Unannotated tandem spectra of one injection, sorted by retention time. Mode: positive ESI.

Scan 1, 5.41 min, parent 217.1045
strong (>30%): 217.1060
medium (5-30%): 197.0101 204.0600 215.0217
weak (<5%): 105.0296 106.0362 140.9550 179.0024 180.0069 195.0517 198.0528 201.9476 209.0754 215.0931

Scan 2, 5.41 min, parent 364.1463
strong (>30%): 190.9515 341.1299 359.1418
medium (5-30%): 172.9435 208.9618 212.9513 214.9794 221.9293 288.9207 323.1216 326.8633 342.1276 344.1293 344.8821

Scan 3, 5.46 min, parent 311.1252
strong (>30%): 268.2648 311.1249
medium (5-30%): 125.0965 142.9398 221.9252 225.8970 235.0788 239.0582 252.9076 254.8802 262.0551 267.1516 299.8937 301.9063

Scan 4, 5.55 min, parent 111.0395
strong (>30%): 74.9790 81.5227 90.5229 97.0424 99.5334

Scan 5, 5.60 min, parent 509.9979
strong (>30%): 117.0928 507.5010
medium (5-30%): 133.0869 150.9708 177.1165 185.9524 207.0538 209.1022 233.0732 243.0881 423.2513 462.2692 507.3275 508.0034

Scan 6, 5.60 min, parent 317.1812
strong (>30%): 271.1559 280.1671
medium (5-30%): 190.9764 203.9189 219.9973 232.9391 246.8856 246.9890 271.2341 271.7526 274.0333 300.9204 312.0561 317.1846

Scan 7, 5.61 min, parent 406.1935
strong (>30%): 388.1817 406.1975
medium (5-30%): 232.9375 241.9415 375.6610 388.8869 389.1885 404.2256
weak (<5%): 154.9558 187.9104 330.2285 337.8570 358.8643 370.8760

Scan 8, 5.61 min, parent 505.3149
strong (>30%): 505.3189
medium (5-30%): 87.0787 103.0727 117.0925 191.1274 481.2931 502.3064 502.8123 503.3145
weak (<5%): 133.0867 147.0995 218.0787 301.0665 320.8831

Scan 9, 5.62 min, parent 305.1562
strong (>30%): 305.1558
medium (5-30%): 212.2365 276.9258
weak (<5%): 91.0548 104.0732 177.0429 193.0176 205.1229 211.2041 213.1486 261.1032 267.9305 284.1698 303.1408

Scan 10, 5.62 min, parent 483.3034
strong (>30%): 481.2950 483.3031
medium (5-30%): 103.0778 117.0921 131.1070 133.0924 191.1254 240.2295 480.7998
weak (<5%): 89.0597 161.1145 205.1425 419.8690 464.8763

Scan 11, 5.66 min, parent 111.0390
strong (>30%): 88.0236 94.1022 96.0095 96.0915 97.0262 100.0339 109.0329

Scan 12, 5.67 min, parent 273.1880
strong (>30%): 240.2326 248.1263
medium (5-30%): 168.0547 183.1719 206.1351 228.9821 232.9721 239.1297 240.1373 241.2327 257.0771 257.1252 269.0372 269.9282

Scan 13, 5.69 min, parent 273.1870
strong (>30%): 240.2316
medium (5-30%): 90.0561 135.0452 157.1259 183.1799 192.9571 230.2744 236.9450 241.2354 250.9428 253.1703 254.9141 262.9083 273.1879

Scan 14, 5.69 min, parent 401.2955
strong (>30%): 102.0922 240.2320 401.2940
medium (5-30%): 203.1836 204.0392 241.2340 267.8376 284.8166 323.1309 359.3286 361.3904 381.8672 385.1984 389.3777

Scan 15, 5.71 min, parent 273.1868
strong (>30%): 90.0558
medium (5-30%): 158.9679 172.9496 183.1821 212.2079 229.0047 233.8980 239.1333 240.2330 241.2354 254.9614 266.9853 271.1498
weak (<5%): 257.2515

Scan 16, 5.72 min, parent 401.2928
strong (>30%): 240.2297 401.2875
medium (5-30%): 95.0836 171.0645 194.9048 232.9346 241.2335 244.1008 246.1322 268.2693 321.1261 335.6578 344.3821 381.1518

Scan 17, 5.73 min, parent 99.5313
strong (>30%): 88.0235 97.0290
medium (5-30%): 79.0180 80.9921 97.0125 97.9941
weak (<5%): 88.0769

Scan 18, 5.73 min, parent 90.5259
strong (>30%): 79.0186 88.0244

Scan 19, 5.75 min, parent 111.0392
strong (>30%): 87.0018 88.0235 96.0093 97.0269
medium (5-30%): 74.9985

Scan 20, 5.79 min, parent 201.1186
strong (>30%): 161.9675 165.0189 183.0113 195.0001 196.0501 198.0579
medium (5-30%): 159.9682

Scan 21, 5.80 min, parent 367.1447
strong (>30%): 259.1566 261.1718 269.1812 287.1902 305.1983 367.1465
medium (5-30%): 223.1346 225.1530 241.1496 243.1595 244.1686 279.1863 349.1477 365.3556

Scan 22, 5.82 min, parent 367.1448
strong (>30%): 287.1900 367.1451
medium (5-30%): 239.1264 241.1478 243.1652 261.1704 269.1779 279.1801 288.1924 289.2231 305.2012 321.1245 323.2096 349.1384

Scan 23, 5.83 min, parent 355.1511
strong (>30%): 355.1488
medium (5-30%): 107.0844 111.1235 142.9408 195.0990 245.2248 255.0299 259.8951 264.9434 275.8468 296.2941 299.0576 319.6776 328.2133

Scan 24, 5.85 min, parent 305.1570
strong (>30%): 305.1566
medium (5-30%): 212.2366
weak (<5%): 125.9718 266.9512 288.8933 303.1376

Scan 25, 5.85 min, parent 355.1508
strong (>30%): 296.2938 355.1497
medium (5-30%): 142.9371 151.0999 219.0500 240.9222 251.9486 253.1250 272.8962 307.8956 308.9035 330.9340 338.9110 353.1897

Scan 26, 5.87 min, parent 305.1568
strong (>30%): 305.1557
medium (5-30%): 279.0097
weak (<5%): 244.1028 245.1027 258.9136 261.1349 261.9082 263.1191 297.8926 303.1388

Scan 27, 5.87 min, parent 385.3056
strong (>30%): 102.0550 305.2024 312.2185 367.1463 368.1490 368.8759 385.3050
medium (5-30%): 101.0681 185.1317 203.1342 243.1668 287.1688 311.8737 332.8535

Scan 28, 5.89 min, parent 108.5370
strong (>30%): 89.9608 96.0105 97.0298 100.0325
medium (5-30%): 88.0220

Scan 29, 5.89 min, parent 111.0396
strong (>30%): 88.0228
medium (5-30%): 74.9747 79.0206 91.0236 96.0137 96.1027 97.0101 97.0308 99.0117 100.0293

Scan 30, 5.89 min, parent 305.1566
strong (>30%): 305.1564
weak (<5%): 91.0549 213.2477 224.1151 230.9299 240.2259 245.1454 247.0847 265.0700 285.9116 287.3000 297.8948

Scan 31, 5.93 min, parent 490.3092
strong (>30%): 233.0642 233.0785 267.0851 333.8145 378.3763 382.6781 402.4899 452.8763 480.7333 485.9312 488.3442 490.3055
medium (5-30%): 158.0194 444.2394

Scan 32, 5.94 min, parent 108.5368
strong (>30%): 79.0172 88.0226 105.0130
medium (5-30%): 100.0749

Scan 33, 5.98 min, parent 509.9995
strong (>30%): 133.0826 158.0915 241.2113 482.8720 498.4894 498.9820 507.4960 507.9937
medium (5-30%): 175.1525 199.1235 307.1080 307.2164 485.1218 504.3127

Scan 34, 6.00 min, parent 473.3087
strong (>30%): 175.1066 233.0450 277.1023 473.3043
medium (5-30%): 140.0706 177.1133 204.1029 304.3279 323.2140 339.2816 353.1165 378.1405 422.2799 422.8181

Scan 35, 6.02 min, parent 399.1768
strong (>30%): 399.1781
medium (5-30%): 172.9667 189.0762 195.0213 281.8952 307.8374 311.9169 355.2425 364.0170 367.2043 397.2951
weak (<5%): 274.8841 299.9052 301.9058

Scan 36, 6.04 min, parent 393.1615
strong (>30%): 212.9227 243.1940 263.0800 284.1819 289.1708 290.0457 292.8920 331.2086 332.0416 332.2213 352.7923 371.1902 378.2017 391.2196

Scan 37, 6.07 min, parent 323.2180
strong (>30%): 323.2176
medium (5-30%): 277.0911 321.2390
weak (<5%): 171.1401 230.9148 262.9189 288.8694 295.1082

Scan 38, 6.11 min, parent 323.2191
strong (>30%): 323.2207
medium (5-30%): 101.0987 115.0853 151.0995 165.0946 264.0927 266.0300 277.0956 295.1071 303.1868 303.6993 321.2394
weak (<5%): 309.9947 321.1317

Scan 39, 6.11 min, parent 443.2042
strong (>30%): 443.2068
medium (5-30%): 324.3266 325.3244 419.1821 420.1816 424.1920 441.4033
weak (<5%): 307.1168 353.1971 363.3120 365.1438 383.1538 421.1793 437.1868

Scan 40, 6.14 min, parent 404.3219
strong (>30%): 240.2358 268.2679 350.8629 369.1623 387.1763
medium (5-30%): 176.8846 212.1974 269.2675 283.2642 284.2694 309.9042 351.1484 368.8759 402.3430

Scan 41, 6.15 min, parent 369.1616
strong (>30%): 322.3098 367.3677 369.1607
medium (5-30%): 136.9218 154.9361 172.9418 190.9539 208.9638 280.9292 323.3159 333.1395 349.1872 351.1587 364.0361

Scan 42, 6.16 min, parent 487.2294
strong (>30%): 487.2324
medium (5-30%): 157.0874 407.2808 485.2159
weak (<5%): 95.0841 183.0795 215.0978 226.1389 339.2519 367.2762 384.8320 406.8668 463.2375 484.2193

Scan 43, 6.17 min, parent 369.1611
strong (>30%): 190.9541 322.3087 367.3707 369.1638
medium (5-30%): 136.9221 154.9322 172.9449 289.2166 311.1626 323.3169 346.0429 351.1562 367.2564 367.3095

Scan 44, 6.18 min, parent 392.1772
strong (>30%): 190.9535 369.1607 387.1722
medium (5-30%): 154.9320 208.9622 217.2013 222.0785 333.1350 351.1584 355.0305 373.1522 388.1697 388.1985 392.1778

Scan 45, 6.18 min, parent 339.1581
strong (>30%): 339.1552
medium (5-30%): 142.9377 179.1803 206.9452 213.1656 229.1982 278.9087 282.9029 290.9073 296.2942 311.3683 320.8925 327.1895 337.2128

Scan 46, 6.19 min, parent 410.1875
strong (>30%): 369.1637 387.1719 392.1784 405.1851
medium (5-30%): 152.0592 159.0898 190.9544 208.9677 213.9802 333.1422 359.1667 370.1708 371.1528 410.1927

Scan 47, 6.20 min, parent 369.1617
strong (>30%): 190.9524 322.3110 369.1602
medium (5-30%): 136.9209 154.9323 172.9392 208.9640 272.8308 323.3132 333.1426 351.1446 352.1573 367.3099 367.3658

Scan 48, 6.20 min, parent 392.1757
strong (>30%): 161.0639 190.9476 267.8921 333.1362 344.8872 369.1606 370.1704 370.2672 387.1767 388.1700 389.1759 390.2288
medium (5-30%): 172.9440 390.2520

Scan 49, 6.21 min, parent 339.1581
strong (>30%): 339.1595
medium (5-30%): 108.9920 142.9379 173.9344 231.9279 263.8423 276.9044 288.1243 296.1734 296.2906 306.8991 321.8904 330.8786 337.2005

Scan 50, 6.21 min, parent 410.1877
strong (>30%): 136.9253 369.1622 387.1765 392.1823 410.1914
medium (5-30%): 259.0901 260.9143 270.9185 324.1780 339.1479 349.1697 365.1483 374.1761 408.3361

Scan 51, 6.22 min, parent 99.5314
strong (>30%): 88.0229 96.0075 97.0281
medium (5-30%): 91.0258 97.0084

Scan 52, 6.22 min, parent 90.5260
strong (>30%): 79.0171 90.5275
medium (5-30%): 88.0195

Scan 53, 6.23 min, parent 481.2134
strong (>30%): 481.2164
medium (5-30%): 243.1576 251.0764 279.1936 287.1917 303.8324 305.1939 313.2012 331.2149 375.2425 401.2545 401.2775 419.2657 453.7675

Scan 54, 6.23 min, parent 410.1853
strong (>30%): 309.9215 369.1609 387.1776
medium (5-30%): 154.9367 177.0094 190.9532 227.0684 333.8642 351.8599 356.2867 362.8406 363.3378 367.0101 392.4229

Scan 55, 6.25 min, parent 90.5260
strong (>30%): 79.0175 88.0235

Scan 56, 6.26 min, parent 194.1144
strong (>30%): 153.1144 174.9706 176.9818 191.1146 194.1164
medium (5-30%): 176.0942 187.1573

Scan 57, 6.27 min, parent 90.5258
strong (>30%): 88.0238
medium (5-30%): 82.0305 90.5262
weak (<5%): 81.2679 87.2815

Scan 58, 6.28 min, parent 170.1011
strong (>30%): 95.0833 116.0051 133.9709 134.0101 161.0950 165.1621 168.0995
medium (5-30%): 112.8920

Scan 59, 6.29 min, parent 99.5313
strong (>30%): 88.0230 97.0317
medium (5-30%): 87.0002 91.0303
weak (<5%): 79.0267 79.0616

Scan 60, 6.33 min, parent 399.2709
strong (>30%): 399.2708
medium (5-30%): 109.1016 119.0825 195.1323 222.9810 254.8766 273.8500 277.0919 284.8900 298.2987 309.2881 318.2050 331.1337 332.8889

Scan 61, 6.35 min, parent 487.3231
strong (>30%): 487.3262
medium (5-30%): 129.0519 133.0923 177.1176 191.1774 225.9340 259.0738 344.3504 354.1166 381.8491 423.2256 458.8562 470.9268 484.2710

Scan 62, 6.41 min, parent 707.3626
strong (>30%): 707.3629
medium (5-30%): 587.4139
weak (<5%): 133.0867 177.1126 233.0719 281.2483 546.3038 588.4234 589.4173 605.4243 606.4377 627.4767 704.5976 705.4228

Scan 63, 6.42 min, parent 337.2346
strong (>30%): 337.2321
medium (5-30%): 168.0351 197.1328 242.9003 283.8464 326.7097 334.8181
weak (<5%): 187.0743 215.0953 236.8577 247.0787 283.8907 327.8734 335.2234

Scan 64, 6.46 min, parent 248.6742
strong (>30%): 124.0991 143.0761 185.0238 185.9028 198.1286 221.9295 223.1641 230.1389 230.9275 232.9283 241.0527

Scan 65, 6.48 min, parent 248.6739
strong (>30%): 115.0480 130.0520 158.0960 167.1031 189.1236 190.0714 198.1308 216.0923 222.0922 222.9426 230.9252 240.1714 240.2467 245.1132

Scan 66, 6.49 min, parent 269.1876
strong (>30%): 248.7521 248.8040 249.1739 252.1637 258.1843
medium (5-30%): 95.0849 139.1484 221.1346 222.8842 233.0486 248.8276 249.8580 257.7446 259.1171

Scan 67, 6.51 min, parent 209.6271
strong (>30%): 121.1038 123.1229 131.0009 156.9628 167.0256 180.1093 185.0275 198.1173
medium (5-30%): 123.1367 134.0102 137.1305 164.9247 189.1113 204.0614

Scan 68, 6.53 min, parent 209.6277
strong (>30%): 77.0385 100.9882 121.1024 125.0968 149.0074 149.0546 172.0233 185.0439 191.1810 191.9443 193.0362 198.1201 203.0627 207.0524

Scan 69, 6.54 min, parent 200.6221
strong (>30%): 116.9783 130.9996 158.0504 171.0326 171.9597 175.0179 188.1021 198.0772 198.1155
medium (5-30%): 167.1991 189.1146 190.0389

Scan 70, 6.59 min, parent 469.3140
strong (>30%): 469.3144
medium (5-30%): 161.0699 183.0970 221.1322 227.1997 255.2303 343.8485 352.8501 370.3705 389.7330 429.0139 449.1435 459.9892 460.1556

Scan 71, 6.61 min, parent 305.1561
strong (>30%): 305.1587
medium (5-30%): 160.9993 198.0860 213.9575 272.9244 303.1806
weak (<5%): 185.0808 203.0286 213.0585 215.8860 247.0792 271.1613 281.0918 302.0767

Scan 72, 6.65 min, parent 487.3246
strong (>30%): 487.3262
medium (5-30%): 144.0760 196.9100 211.0926 234.0034 271.9234 293.8992 344.8782 429.3324 453.2305 477.8059 485.3072 485.3463 485.4049

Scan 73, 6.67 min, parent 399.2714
strong (>30%): 399.2708
medium (5-30%): 158.0331 198.9755 249.1083 259.0824 299.1773 312.9167 314.3579 317.2006 317.2614 339.2541 349.2017 397.2091 397.2699

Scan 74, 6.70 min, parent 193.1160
strong (>30%): 119.0009 149.0104 174.9721 193.1162
medium (5-30%): 170.0052 175.9368
weak (<5%): 135.1165

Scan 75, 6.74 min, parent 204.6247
strong (>30%): 121.1001 131.0035 135.1190 149.0102 167.0227 169.1574 193.1148 202.1301
medium (5-30%): 111.0849 137.1268 149.1310 184.9557 196.1306 202.2452

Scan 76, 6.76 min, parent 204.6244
strong (>30%): 149.0096 167.0220 185.0314 193.1160 202.1234
medium (5-30%): 95.0849 107.0905 119.0002 121.1014 123.1147 131.0015 149.1339 169.1573 184.1120

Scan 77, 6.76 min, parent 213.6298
strong (>30%): 131.0027 167.0228 193.1151 211.1250
medium (5-30%): 112.9974 121.1016 149.0112 164.9325 169.1658 190.0033 193.2145 200.9453 202.1234 212.1183

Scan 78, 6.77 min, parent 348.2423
strong (>30%): 293.1721 311.1881 312.1906 329.1933 348.2407
medium (5-30%): 93.0710 122.1018 163.1470 221.1363 223.0491 230.1366 230.9310 244.1420 312.2779

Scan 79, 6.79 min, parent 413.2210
strong (>30%): 157.0984 202.9057 253.1074 293.1732 310.8329 311.1827 329.2010 334.8740 337.1566 361.0797 367.2142 376.2241 410.7346 413.2230

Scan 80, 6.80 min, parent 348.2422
strong (>30%): 187.0238 207.0671 235.1690 285.1370 292.9016 308.9104 311.1976 318.9424 320.8897 331.3100 338.9018 340.8924
medium (5-30%): 157.0999

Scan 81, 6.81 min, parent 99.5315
strong (>30%): 88.0221 97.0298
medium (5-30%): 79.0189 82.0171

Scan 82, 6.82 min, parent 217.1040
strong (>30%): 217.1072
medium (5-30%): 170.9344 174.9711 201.0982 204.9889 212.9224 215.0246
weak (<5%): 171.1466

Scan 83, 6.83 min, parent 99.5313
strong (>30%): 88.0250 97.0341
medium (5-30%): 79.0173 90.0121 90.9256 91.0011 98.0250
weak (<5%): 87.0008

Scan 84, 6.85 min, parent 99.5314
strong (>30%): 81.5221 88.0239 90.5250 97.0263 99.5311
medium (5-30%): 90.5081 98.0262
weak (<5%): 90.7166

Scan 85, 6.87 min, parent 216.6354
strong (>30%): 97.1012 131.0011 167.0202 196.1241 196.2491 204.1390 215.0890
medium (5-30%): 185.0338 192.9872 193.1715

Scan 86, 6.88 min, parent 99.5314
strong (>30%): 79.0180 88.0232 97.0285
medium (5-30%): 79.5586 90.5251 93.5228 99.5325
weak (<5%): 79.2082

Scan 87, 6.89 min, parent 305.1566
strong (>30%): 305.1572
medium (5-30%): 267.1712 268.1680 275.1737 303.1901
weak (<5%): 168.1131 191.9743 220.8987 230.1510 241.1338 285.1726 285.2031 286.1774 287.2505

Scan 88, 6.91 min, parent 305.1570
strong (>30%): 305.1567
medium (5-30%): 285.1835 303.1849
weak (<5%): 109.1009 268.1641 269.1076 281.0908 285.1596

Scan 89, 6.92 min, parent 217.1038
strong (>30%): 217.1025
medium (5-30%): 95.0798 98.0012 133.0004 163.1492 167.0249 190.1234 203.9516
weak (<5%): 191.0565

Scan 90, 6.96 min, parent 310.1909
strong (>30%): 230.2219 255.2284 303.1833 310.1893
medium (5-30%): 97.0999 160.0522 169.0832 205.0894 213.1824 229.2166 255.8750 256.2364 267.2037 285.1777

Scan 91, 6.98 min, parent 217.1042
strong (>30%): 217.1050
medium (5-30%): 149.0141 160.0922 160.9865 167.0410 199.9662 211.2071

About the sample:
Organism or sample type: Homo sapiens
MS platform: maXis
Sample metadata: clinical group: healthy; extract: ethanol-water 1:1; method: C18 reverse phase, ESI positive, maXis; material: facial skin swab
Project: Shiseido skin samples
Accession: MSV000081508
